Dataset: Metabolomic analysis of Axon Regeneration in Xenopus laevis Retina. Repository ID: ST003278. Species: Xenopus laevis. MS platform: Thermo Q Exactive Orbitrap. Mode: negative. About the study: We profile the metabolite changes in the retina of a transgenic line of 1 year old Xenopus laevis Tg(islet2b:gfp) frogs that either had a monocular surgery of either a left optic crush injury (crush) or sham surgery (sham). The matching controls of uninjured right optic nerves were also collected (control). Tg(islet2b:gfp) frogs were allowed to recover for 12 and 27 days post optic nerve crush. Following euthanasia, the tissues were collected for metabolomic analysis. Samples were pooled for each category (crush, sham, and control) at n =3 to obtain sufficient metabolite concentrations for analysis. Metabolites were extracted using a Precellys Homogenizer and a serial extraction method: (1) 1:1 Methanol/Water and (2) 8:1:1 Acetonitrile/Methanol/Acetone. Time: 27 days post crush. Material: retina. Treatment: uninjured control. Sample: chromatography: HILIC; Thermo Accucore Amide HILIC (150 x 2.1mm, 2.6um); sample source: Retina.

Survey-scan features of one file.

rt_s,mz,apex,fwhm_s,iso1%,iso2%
260,413.6500,3.5e3,12,-,-
260,125.8830,3.0e3,3,-,-
260,182.0218,2.8e3,8,-,-
260,172.9405,2.7e3,7,-,-
260,140.9170,2.6e3,8,-,-
260,445.6755,2.4e3,17,-,-
260,415.6471,2.3e3,13,-,-
260,184.8858,2.3e3,27,-,-
260,87.7122,2.2e3,30,-,-
260,150.8857,1.9e3,7,-,-
261,411.6530,3.5e3,13,-,-
261,135.9119,2.6e3,7,-,-
261,87.7131,2.0e3,9,-,-
261,789.3888,1.8e3,9,-,-
265,84.9499,1.1e4,8,-,-
265,105.0181,9.7e3,3,-,-
265,93.0067,7.2e3,3,-,-
265,203.8439,6.4e3,5,-,-
265,104.9527,5.0e3,10,-,-
265,145.9408,3.7e3,8,-,-
265,215.8681,3.6e3,5,-,-
265,174.8642,3.4e3,12,-,-
265,166.9235,2.9e3,8,-,-
265,70.9447,2.5e3,7,-,-
265,789.4030,2.2e3,9,-,-
265,465.7185,2.0e3,17,-,-
265,144.0342,2.0e3,6,-,-
265,116.9274,1.8e3,6,-,-
266,134.8649,4.4e4,4,-,-
266,163.8385,3.5e4,4,-,-
266,170.8700,3.1e4,4,-,-
266,180.9724,2.8e4,4,-,-
266,259.8163,2.6e4,4,-,-
266,190.9278,2.5e4,3,-,-
266,286.0811,1.8e4,8,-,-
266,172.8671,1.8e4,4,-,-
266,169.8731,1.8e4,4,-,-
266,248.9604,1.8e4,4,-,-
266,179.9020,1.4e4,4,-,-
266,174.9553,1.3e4,4,-,-
266,128.9585,1.1e4,4,-,-
266,92.9268,1.0e4,5,-,-
266,171.8702,1.0e4,4,-,-
266,197.8031,1.0e4,7,-,-
266,197.8126,1.0e4,10,-,-
266,189.8574,8.5e3,4,-,-
266,316.9480,8.5e3,4,-,-
266,94.9238,7.6e3,5,-,-
266,186.0182,7.5e3,3,-,-
266,170.9434,7.5e3,12,-,-
266,137.0081,6.9e3,4,-,-
266,231.9314,6.8e3,4,-,-
266,568.2686,6.8e3,4,-,-
266,469.7125,6.8e3,7,-,-
266,437.6877,6.4e3,5,-,-
266,148.9488,6.3e3,7,-,-
266,136.9088,6.2e3,5,-,-
266,150.0411,6.0e3,3,-,-
266,182.8960,5.7e3,4,-,-
266,126.8799,5.5e3,4,-,-
266,256.8219,5.3e3,10,-,-
266,108.9008,5.3e3,6,-,-
266,258.8189,4.9e3,10,-,-
266,181.8992,4.8e3,9,-,-
266,253.8268,4.8e3,3,-,-
266,128.8770,4.7e3,9,-,-
266,174.0451,4.7e3,4,-,-
266,118.9296,4.5e3,12,-,-
266,195.8042,4.0e3,17,-,-
266,497.7264,3.7e3,9,-,-
266,196.9465,3.7e3,5,-,-
266,116.0028,3.6e3,5,-,-
266,204.9436,3.6e3,3,-,-
266,237.8611,2.8e3,7,-,-
266,125.8719,2.7e3,5,-,-
266,176.0421,2.6e3,4,-,-
266,192.9283,2.5e3,10,-,-
266,195.8173,2.4e3,13,-,-
266,220.7974,2.4e3,7,-,-
266,72.9418,2.3e3,14,-,-
266,287.7149,2.3e3,6,-,-
266,417.6441,2.1e3,13,-,-
266,120.9267,1.9e3,6,-,-
267,221.8002,2.4e3,5,-,-
269,499.7234,3.2e3,10,-,-
271,501.7205,1.9e3,9,-,-
272,92.0057,1.2e4,4,-,-
273,87.7135,2.2e3,15,-,-
274,82.9528,2.5e4,13,-,-
274,180.9724,2.5e4,4,-,-
274,190.9278,1.8e4,5,-,-
274,102.9556,1.7e4,4,-,-
274,105.0181,1.4e4,4,-,-
274,248.9604,1.3e4,7,-,-
274,92.9268,1.2e4,7,-,-
274,189.9309,9.8e3,8,-,-
274,94.9238,7.6e3,5,-,-
274,316.9479,7.0e3,7,-,-
274,104.9527,5.5e3,5,-,-
274,265.8511,3.9e3,6,-,-
